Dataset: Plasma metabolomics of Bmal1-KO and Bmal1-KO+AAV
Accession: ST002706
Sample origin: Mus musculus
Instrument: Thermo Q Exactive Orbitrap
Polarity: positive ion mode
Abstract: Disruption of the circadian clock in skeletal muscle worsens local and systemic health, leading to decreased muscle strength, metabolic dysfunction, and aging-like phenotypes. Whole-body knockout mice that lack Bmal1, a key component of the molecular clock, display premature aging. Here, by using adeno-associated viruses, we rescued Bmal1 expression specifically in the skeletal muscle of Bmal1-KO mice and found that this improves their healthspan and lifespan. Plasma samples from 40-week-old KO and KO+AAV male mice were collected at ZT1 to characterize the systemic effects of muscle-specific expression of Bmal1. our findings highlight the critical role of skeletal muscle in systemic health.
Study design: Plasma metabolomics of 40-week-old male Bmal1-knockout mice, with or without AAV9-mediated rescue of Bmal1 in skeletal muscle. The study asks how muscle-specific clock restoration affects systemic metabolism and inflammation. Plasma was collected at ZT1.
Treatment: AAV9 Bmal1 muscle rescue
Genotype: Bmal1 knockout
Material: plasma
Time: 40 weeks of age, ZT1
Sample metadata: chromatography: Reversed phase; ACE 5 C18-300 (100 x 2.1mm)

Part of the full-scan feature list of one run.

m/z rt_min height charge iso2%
292.947 0.80 1.6e5 - -
321.970 0.80 1.6e5 - -
462.644 0.80 1.5e5 - -
170.042 0.80 7.4e5 - -
116.891 0.80 4.2e5 - -
404.684 0.80 3.9e5 - -
406.682 0.80 3.8e5 - -
304.742 0.80 3.4e5 - -
174.848 0.80 3.0e5 - -
390.708 0.80 2.9e5 - -
510.814 0.80 2.8e5 - -
276.971 0.80 2.8e5 - -
200.103 0.80 2.3e5 - -
140.980 0.80 2.3e5 - -
402.686 0.80 2.1e5 - -
411.981 0.80 2.0e5 - -
302.745 0.80 1.9e5 - -
362.700 0.80 1.8e5 - -
512.812 0.80 1.8e5 - -
107.967 0.80 1.6e5 - -
276.787 0.80 1.4e5 - -
413.979 0.80 1.4e5 - -
218.830 0.80 1.1e5 - -
244.079 0.80 7.8e5 - -
228.812 0.80 6.8e5 - -
290.764 0.80 4.1e5 - -
207.998 0.80 2.6e5 - -
232.806 0.80 2.5e5 - -
386.713 0.80 2.4e5 - -
408.679 0.80 1.8e5 - -
306.739 0.80 1.8e5 - -
246.784 0.80 1.8e5 - -
123.941 0.80 1.6e5 - -
398.005 0.80 1.6e5 - -
205.154 0.80 1.3e5 - -
496.838 0.80 1.3e5 - -
199.068 0.80 1.2e5 - -
354.024 0.81 6.5e5 - -
328.983 0.81 3.3e5 - -
396.007 0.81 3.3e5 - -
356.021 0.81 2.8e5 - -
303.085 0.81 2.5e5 - -
451.090 0.81 2.0e5 - -
422.655 0.81 2.0e5 - -
229.979 0.81 2.0e5 - -
246.076 0.81 1.9e5 - -
508.818 0.81 1.8e5 - -
464.640 0.81 1.8e5 - -
448.666 0.81 1.6e5 - -
180.003 0.81 1.6e5 - -
186.827 0.81 1.6e5 - -
424.652 0.81 1.2e5 - -
374.734 0.81 1.2e5 - -
265.019 0.81 1.0e6 - -
241.007 0.81 9.6e5 - -
143.054 0.81 9.0e5 - -
261.047 0.81 8.8e5 1 -
220.105 0.81 7.4e5 - -
177.086 0.81 5.8e5 - -
222.867 0.81 4.4e5 - -
165.013 0.81 3.8e5 - -
104.992 0.81 3.1e5 - -
217.067 0.81 2.2e5 - -
189.046 0.81 2.1e5 - -
210.016 0.81 2.0e5 - -
255.144 0.81 1.5e5 - -
244.785 0.81 1.4e5 - -
222.971 0.81 1.2e5 - -
188.034 0.81 9.1e5 1 -
271.039 0.81 5.9e5 - -
286.999 0.81 4.6e5 - -
344.958 0.81 4.0e5 - -
271.026 0.81 3.6e5 - -
122.924 0.81 3.5e5 - -
208.890 0.81 3.3e5 - -
287.014 0.81 3.2e5 - -
84.019 0.81 3.0e5 - -
537.194 0.81 2.9e5 - -
232.896 0.81 2.8e5 - -
238.841 0.81 2.2e5 - -
337.979 0.81 1.9e5 - -
348.077 0.81 1.8e5 - -
329.000 0.81 1.6e5 - -
402.917 0.81 1.6e5 - -
282.822 0.81 1.5e5 - -
280.826 0.81 1.3e5 - -
103.087 0.81 1.3e5 - -
153.063 0.81 1.2e5 - -
462.874 0.81 1.2e5 - -
331.109 0.81 1.1e5 - -
150.112 0.82 6.4e5 - -
278.024 0.82 5.7e5 - -
114.091 0.82 5.2e5 - -
206.893 0.82 4.4e5 - -
126.052 0.82 4.1e5 - -
216.921 0.82 3.3e5 - -
106.951 0.82 2.9e5 - -
135.003 0.82 2.2e5 - -
411.913 0.82 1.8e5 - -
367.931 0.82 1.6e5 - -
346.957 0.82 1.5e5 - -
234.893 0.82 1.5e5 - -
70.065 0.82 1.4e5 - -
330.982 0.82 1.3e5 - -
395.938 0.82 1.2e5 - -
369.927 0.82 1.2e5 - -
427.887 0.82 1.2e5 - -
266.849 0.82 1.1e5 - -
293.998 0.82 5.8e5 - -
204.009 0.82 4.7e5 - -
252.014 0.82 4.6e5 - -
260.052 0.82 3.9e5 - -
351.956 0.82 3.4e5 - -
195.109 0.82 2.6e5 - -
240.837 0.82 1.9e5 - -
168.062 0.82 1.8e5 - -
409.915 0.82 1.7e5 - -
302.975 0.82 1.6e5 - -
130.097 0.82 1.4e5 - -
172.094 0.82 1.4e5 - -
264.851 0.82 1.4e5 - -
458.087 0.82 1.3e5 - -
212.139 0.82 1.2e5 - -
100.994 0.82 1.1e5 - -
189.073 0.82 7.0e5 - -
181.008 0.82 3.2e5 - -
113.071 0.82 3.2e5 - -
147.112 0.82 3.0e5 - -
353.953 0.82 2.2e5 - -
148.935 0.82 1.8e5 - -
360.932 0.82 1.6e5 - -
309.971 0.82 1.5e5 - -
225.990 0.82 1.3e5 - -
166.053 0.83 1.1e6 - -
90.977 0.83 7.1e5 - -
189.134 0.83 7.0e5 - -
335.983 0.83 2.9e5 - -
267.145 0.83 1.8e5 - -
343.160 0.83 1.8e5 - -
184.057 0.83 1.3e5 - -
146.081 0.83 8.3e5 - -
143.118 0.83 7.5e5 - -
187.107 0.83 2.4e5 - -
164.127 0.83 2.0e5 - -
177.099 0.83 1.8e5 - -
189.015 0.83 1.6e5 - -
133.097 0.83 1.6e5 - -
185.055 0.83 1.5e5 - -
130.086 0.83 4.3e5 - -
315.163 0.83 3.1e5 - -
320.130 0.83 2.2e5 - -
309.129 0.83 2.2e5 - -
141.065 0.83 1.3e5 - -
157.039 0.83 1.2e5 - -
75.045 0.84 9.9e5 - -
400.091 0.84 2.3e5 - -
201.036 0.84 2.2e5 - -
381.077 0.84 1.6e5 - -
131.010 0.84 1.5e5 - -
141.090 0.84 1.3e5 - -
90.092 0.84 1.2e5 - -
177.134 0.84 2.8e5 - -
221.152 0.84 2.4e5 - -
306.212 0.84 2.2e5 - -
134.117 0.84 1.5e5 - -
337.051 0.84 1.4e5 - -
410.834 0.84 1.3e5 - -
416.065 0.84 1.2e5 - -
292.197 0.84 1.2e5 - -
292.985 0.84 1.2e5 - -
392.863 0.84 2.6e5 - -
275.013 0.84 2.2e5 - -
321.078 0.84 2.2e5 - -
441.035 0.84 2.1e5 - -
378.110 0.84 1.6e5 - -
271.002 0.84 1.4e5 - -
237.181 0.84 1.3e5 - -
217.055 0.85 1.1e6 1 -
134.081 0.85 7.8e5 - -
233.029 0.85 7.7e5 - -
234.962 0.85 4.6e5 - -
294.917 0.85 2.6e5 - -
290.987 0.85 2.4e5 - -
354.907 0.85 2.0e5 - -
370.882 0.85 1.8e5 - -
338.899 0.85 1.6e5 - -
397.118 0.85 1.5e5 - -
169.121 0.85 1.3e5 - -
490.792 0.85 1.3e5 - -
76.040 0.85 1.2e5 - -
318.931 0.85 1.1e6 - -
397.080 0.85 4.2e5 - -
182.029 0.85 3.8e5 - -
375.099 0.85 3.7e5 - -
399.012 0.85 3.5e5 - -
376.890 0.85 2.9e5 - -
394.861 0.85 2.8e5 - -
270.938 0.85 2.1e5 - -
174.088 0.85 1.9e5 - -
233.076 0.85 1.8e5 - -
350.010 0.85 1.4e5 - -
157.084 0.85 1.3e5 - -
383.040 0.85 7.9e5 1 -
361.058 0.85 6.1e5 - -
292.920 0.85 4.9e5 - -
199.048 0.85 3.7e5 - -
339.076 0.85 3.2e5 - -
131.056 0.85 3.0e5 - -
365.104 0.85 3.0e5 - -
413.054 0.85 2.9e5 - -
397.035 0.85 2.7e5 - -
190.025 0.85 2.6e5 - -
476.975 0.85 1.9e5 - -
348.946 0.85 1.4e5 - -
419.016 0.85 1.4e5 - -
160.048 0.85 1.3e5 - -
391.072 0.85 1.2e5 - -
320.928 0.86 6.7e5 - -
361.095 0.86 5.8e5 - -
119.083 0.86 5.5e5 - -
350.879 0.86 3.1e5 - -
146.100 0.86 2.2e5 - -
127.050 0.86 2.1e5 - -
372.878 0.86 2.1e5 - -
356.905 0.86 2.0e5 - -
486.798 0.86 1.2e5 - -
183.073 0.86 9.2e5 - -
143.031 0.86 3.1e5 - -
206.893 0.86 2.8e5 - -
83.061 0.86 2.6e5 - -
378.887 0.86 2.3e5 - -
452.819 0.86 1.7e5 - -
375.136 0.86 1.6e5 - -
322.926 0.86 1.3e5 - -
488.795 0.86 1.3e5 - -
396.858 0.86 1.2e5 - -
408.837 0.86 1.2e5 - -
247.042 0.86 4.6e5 - -
241.078 0.86 4.4e5 - -
213.084 0.86 1.4e5 - -
113.032 0.87 3.1e5 - -
352.876 0.87 2.5e5 - -
162.076 0.87 4.7e5 - -
113.024 0.87 2.0e5 - -
160.096 0.87 1.7e5 - -
206.045 0.87 1.7e5 - -
163.977 0.87 1.6e5 - -
155.044 0.87 1.4e5 - -
85.029 0.87 8.9e5 - -
204.035 0.87 2.2e5 - -
204.086 0.87 1.6e5 - -
115.087 0.87 1.6e5 - -
83.049 0.87 1.4e5 - -
141.090 0.87 1.4e5 - -
220.100 0.87 1.2e5 - -
88.076 0.87 1.7e5 - -
222.019 0.87 1.4e5 - -
105.104 0.88 6.1e5 - -
225.107 0.88 2.0e5 - -
247.013 0.88 2.0e5 - -
147.065 0.88 1.6e5 - -
99.044 0.88 9.9e5 - -
191.102 0.88 4.4e5 - -
111.044 0.88 4.2e5 - -
176.066 0.88 2.6e5 - -
205.029 0.88 2.4e5 - -
247.090 0.88 1.8e5 - -
329.143 0.88 1.6e5 - -
255.044 0.88 1.3e5 - -
231.010 0.88 7.6e5 - -
165.075 0.88 6.4e5 - -
245.015 0.88 5.9e5 - -
351.125 0.88 3.9e5 1 -
307.050 0.88 3.4e5 - -
301.042 0.88 3.2e5 - -
277.088 0.88 3.1e5 - -
182.048 0.88 2.5e5 - -
217.107 0.88 2.5e5 - -
166.971 0.88 2.3e5 - -
293.062 0.88 2.3e5 - -
268.966 0.88 1.8e5 - -
323.024 0.88 1.7e5 - -
302.974 0.88 1.7e5 - -
274.974 0.88 1.3e5 - -
394.898 0.88 1.2e5 - -
81.070 0.88 1.2e5 - -
304.971 0.88 1.2e5 - -
159.062 0.89 1.0e6 1 -
150.997 0.89 5.5e5 - -
215.016 0.89 4.4e5 - -
81.034 0.89 3.9e5 - -
182.102 0.89 3.4e5 - -
231.096 0.89 2.1e5 - -
327.127 0.89 1.9e5 - -
106.114 0.89 1.5e5 - -
290.948 0.89 1.4e5 - -
329.032 0.89 1.4e5 - -
345.005 0.89 1.2e5 - -
131.106 0.89 1.2e5 - -
83.086 0.89 1.2e5 - -
156.026 0.89 5.9e5 - -
286.071 0.89 1.3e5 - -
85.029 0.89 1.1e6 - -
252.992 0.89 3.1e5 - -
378.924 0.89 2.3e5 - -
176.008 0.89 1.9e5 - -
117.091 0.89 1.8e5 - -
325.111 0.89 1.8e5 - -
328.755 0.89 1.3e5 - -
191.018 0.90 1.4e5 - -
181.008 0.90 1.4e5 - -
154.026 0.90 7.3e5 - -
160.034 0.90 6.3e5 - -
117.068 0.90 6.2e5 - -
89.060 0.90 2.2e5 - -
111.080 0.90 1.4e5 - -
130.966 0.90 1.2e5 - -
120.987 0.91 5.3e5 - -
197.089 0.91 4.4e5 - -
300.106 0.91 3.6e5 - -
188.175 0.91 2.5e5 - -
213.063 0.91 6.8e5 1 9
124.075 0.91 5.2e5 - -
134.027 0.91 3.9e5 - -
322.089 0.91 2.3e5 - -
104.137 0.91 2.3e5 - -
112.051 0.91 1.8e5 - -
211.043 0.91 1.8e5 - -
139.055 0.91 1.7e5 - -
198.097 0.91 6.4e5 - -
236.997 0.91 1.3e5 - -
273.047 0.92 9.8e5 1 7
286.114 0.92 2.0e5 - -
220.181 0.92 1.2e5 - -
257.073 0.92 5.8e5 1 -
335.093 0.92 1.3e5 - -
263.061 0.92 1.2e5 - -
365.104 0.92 2.0e5 - -
139.531 0.92 1.8e5 - -
296.065 0.92 1.6e5 - -
257.052 0.92 1.3e5 - -
414.917 0.92 1.2e5 - -
356.959 0.93 2.6e5 - -
340.985 0.93 2.0e5 - -
173.051 0.93 1.4e5 - -
319.003 0.93 7.6e5 1 27
241.079 0.93 5.1e5 - -
334.977 0.93 4.8e5 - -
283.026 0.93 3.4e5 - -
299.000 0.93 2.8e5 - -
158.961 0.93 2.6e5 - -
521.081 0.93 2.5e5 - -
372.933 0.93 1.7e5 - -
184.057 0.93 1.7e5 - -
152.021 0.93 1.5e5 - -
121.101 0.93 1.2e5 - -
350.951 0.93 1.1e5 - -
441.108 0.93 6.8e5 - -
292.992 0.93 3.2e5 - -
336.974 0.93 2.1e5 - -
172.030 0.93 1.7e5 - -
537.055 0.93 1.6e5 - -
72.055 0.93 1.5e5 - -
457.081 0.93 1.4e5 - -
499.101 0.94 9.3e5 1 -
515.075 0.94 6.0e5 1 -
531.048 0.94 1.5e5 - -
386.059 0.94 1.4e5 - -
737.156 0.94 1.2e5 - -
157.077 0.94 1.2e5 - -
175.071 0.94 1.2e5 - -
493.093 0.94 8.8e5 1 -
136.048 0.94 8.8e5 - -
141.958 0.94 3.2e5 - -
252.173 0.94 2.9e5 - -
392.114 0.94 2.5e5 - -
342.095 0.94 2.0e5 - -
176.040 0.94 1.9e5 - -
139.038 0.94 1.3e5 - -
148.096 0.94 7.8e5 - -
253.042 0.94 1.9e5 - -
266.164 0.95 9.7e5 - -
119.016 0.95 8.3e5 - -
370.133 0.95 3.4e5 - -
278.079 0.95 2.3e5 - -
72.056 0.95 4.5e5 - -
555.110 0.95 4.3e5 1 -
571.083 0.95 2.0e5 - -
569.108 0.95 1.6e5 - -
141.065 0.95 9.3e5 - -
215.066 0.95 6.4e5 - -
157.060 0.95 4.6e5 - -
205.118 0.95 3.8e5 - -
584.063 0.95 3.0e5 - -
87.079 0.95 2.7e5 - -
115.112 0.95 1.8e5 - -
533.129 0.96 8.6e5 1 -
562.082 0.96 7.4e5 1 -
553.134 0.96 5.0e5 - -
88.039 0.96 4.8e5 - -
